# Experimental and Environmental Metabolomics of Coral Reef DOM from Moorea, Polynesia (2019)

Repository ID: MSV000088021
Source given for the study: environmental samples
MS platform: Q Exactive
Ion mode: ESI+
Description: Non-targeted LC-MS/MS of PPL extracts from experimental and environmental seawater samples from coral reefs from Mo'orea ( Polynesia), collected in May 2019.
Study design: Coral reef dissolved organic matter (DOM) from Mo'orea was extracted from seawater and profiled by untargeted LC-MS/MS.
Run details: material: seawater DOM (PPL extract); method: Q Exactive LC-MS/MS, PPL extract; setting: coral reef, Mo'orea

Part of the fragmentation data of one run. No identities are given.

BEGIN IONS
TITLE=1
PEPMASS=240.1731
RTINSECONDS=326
98.096 380
99.100 302
126.091 928
127.095 999
END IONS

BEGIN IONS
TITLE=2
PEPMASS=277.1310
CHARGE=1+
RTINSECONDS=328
93.070 146
97.065 123
99.044 149
105.070 165
107.086 154
109.065 167
119.086 124
121.101 112
123.081 162
131.086 110
135.081 125
149.096 157
157.101 164
159.117 202
161.096 124
175.075 115
199.148 112
201.128 151
217.122 145
259.131 181
259.173 106
277.130 999
END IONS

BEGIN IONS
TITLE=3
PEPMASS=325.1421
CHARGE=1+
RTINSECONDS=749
109.065 47
142.939 864
209.117 86
325.142 999
END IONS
